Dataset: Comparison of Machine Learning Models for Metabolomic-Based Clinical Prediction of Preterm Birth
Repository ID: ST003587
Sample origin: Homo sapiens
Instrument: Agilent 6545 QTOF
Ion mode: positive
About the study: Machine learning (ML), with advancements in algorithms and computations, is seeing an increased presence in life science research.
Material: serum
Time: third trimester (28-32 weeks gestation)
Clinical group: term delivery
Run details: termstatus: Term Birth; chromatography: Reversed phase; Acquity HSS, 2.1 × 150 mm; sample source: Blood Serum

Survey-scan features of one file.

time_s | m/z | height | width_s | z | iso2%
231 | 361.172 | 8.0e2 | 3 | - | -
231 | 246.170 | 2.6e3 | 4 | - | -
231 | 243.120 | 2.3e3 | 8 | - | -
231 | 146.060 | 1.5e3 | 4 | - | -
231 | 294.132 | 9.8e2 | 6 | - | -
231 | 118.065 | 9.2e2 | 4 | - | -
231 | 60.080 | 7.0e2 | 3 | - | -
231 | 170.060 | 5.1e2 | 3 | - | -
231 | 285.099 | 5.1e2 | 3 | - | -
231 | 225.073 | 1.5e3 | 4 | - | -
231 | 501.267 | 9.9e2 | 18 | - | -
231 | 484.260 | 9.5e2 | 14 | - | -
231 | 307.128 | 6.7e2 | 8 | - | -
231 | 686.371 | 4.6e2 | 8 | - | -
232 | 556.308 | 1.2e3 | 8 | - | -
232 | 490.251 | 1.1e3 | 3 | 1 | -
232 | 168.019 | 5.6e2 | 4 | - | -
232 | 506.304 | 6.9e2 | 12 | - | -
232 | 524.283 | 1.1e3 | 3 | 1 | -
233 | 295.078 | 4.8e2 | 5 | - | -
233 | 195.099 | 1.8e3 | 4 | - | -
233 | 123.116 | 6.9e2 | 7 | - | -
233 | 375.057 | 5.6e2 | 3 | - | -
233 | 281.134 | 4.6e2 | 11 | - | -
233 | 224.163 | 1.5e3 | 4 | - | -
233 | 180.100 | 1.2e3 | 8 | - | -
234 | 171.065 | 8.0e2 | 5 | - | -
234 | 193.997 | 6.5e2 | 40 | - | -
234 | 242.175 | 3.4e3 | 4 | 1 | -
234 | 236.115 | 2.0e3 | 6 | - | -
234 | 193.047 | 2.0e3 | 5 | - | -
234 | 138.091 | 1.4e3 | 3 | - | -
234 | 250.084 | 1.2e3 | 6 | - | -
234 | 299.146 | 1.2e3 | 6 | - | -
234 | 181.083 | 3.2e3 | 4 | - | -
234 | 152.107 | 4.6e2 | 3 | - | -
235 | 233.126 | 2.6e3 | 5 | - | -
235 | 196.096 | 4.7e2 | 3 | - | -
235 | 330.178 | 1.9e3 | 3 | 1 | -
235 | 530.298 | 5.4e2 | 7 | - | -
235 | 258.206 | 5.4e2 | 3 | - | -
235 | 171.113 | 2.4e3 | 4 | - | -
235 | 208.094 | 1.5e3 | 3 | - | -
235 | 144.102 | 1.4e3 | 4 | - | -
235 | 194.079 | 7.1e2 | 5 | - | -
235 | 360.188 | 5.6e2 | 21 | - | -
236 | 179.128 | 6.0e2 | 3 | - | -
236 | 437.224 | 5.0e2 | 4 | - | -
236 | 191.030 | 4.7e2 | 4 | - | -
236 | 214.007 | 2.4e3 | 4 | - | -
236 | 213.073 | 8.9e2 | 4 | - | -
236 | 125.107 | 6.7e2 | 4 | - | -
236 | 650.313 | 6.6e2 | 4 | - | -
236 | 352.221 | 4.8e2 | 4 | - | -
236 | 289.125 | 2.9e3 | 4 | 1 | -
236 | 125.060 | 2.6e3 | 3 | - | -
236 | 445.230 | 2.1e3 | 5 | - | -
236 | 245.126 | 1.7e3 | 2 | - | -
236 | 338.193 | 9.8e2 | 4 | - | -
236 | 521.295 | 9.6e2 | 9 | 1 | -
236 | 147.042 | 9.5e2 | 4 | - | -
236 | 225.159 | 8.2e2 | 4 | - | -
236 | 146.056 | 7.6e2 | 5 | - | -
236 | 128.070 | 5.5e2 | 11 | - | -
237 | 194.117 | 2.1e3 | 4 | 1 | -
237 | 265.154 | 1.6e3 | 3 | - | -
237 | 478.251 | 1.5e3 | 7 | - | -
237 | 178.084 | 1.5e3 | 4 | - | -
237 | 446.226 | 8.0e2 | 14 | - | -
237 | 123.081 | 5.5e2 | 2 | - | -
237 | 247.078 | 4.9e2 | 4 | - | -
237 | 121.538 | 4.7e2 | 3 | - | -
237 | 344.227 | 1.5e3 | 3 | - | -
237 | 122.097 | 1.5e3 | 9 | - | -
237 | 125.541 | 7.6e2 | 4 | - | -
237 | 387.207 | 4.6e2 | 17 | - | -
237 | 239.126 | 2.3e3 | 4 | 1 | -
237 | 255.170 | 1.9e3 | 3 | - | -
237 | 488.272 | 8.6e2 | 3 | - | -
237 | 256.115 | 7.8e2 | 4 | - | -
238 | 192.063 | 2.0e3 | 3 | - | -
238 | 176.068 | 1.8e3 | 3 | - | -
238 | 202.048 | 1.3e3 | 4 | - | -
238 | 263.073 | 6.9e2 | 4 | - | -
238 | 303.132 | 6.1e2 | 5 | - | -
238 | 124.076 | 6.0e2 | 5 | - | -
238 | 471.256 | 5.7e2 | 16 | - | -
238 | 101.021 | 4.5e2 | 3 | - | -
238 | 409.203 | 6.7e2 | 6 | - | -
238 | 170.081 | 6.3e2 | 5 | - | -
238 | 203.029 | 4.7e2 | 3 | - | -
238 | 345.177 | 1.6e3 | 4 | - | -
238 | 214.180 | 4.9e2 | 3 | - | -
238 | 343.031 | 4.8e2 | 2 | - | -
239 | 499.252 | 1.8e3 | 3 | 1 | -
239 | 183.100 | 1.0e3 | 7 | - | -
239 | 269.185 | 6.6e2 | 3 | - | -
239 | 280.122 | 5.0e2 | 9 | - | -
239 | 654.346 | 1.9e3 | 5 | 1 | -
239 | 444.245 | 6.2e2 | 22 | - | -
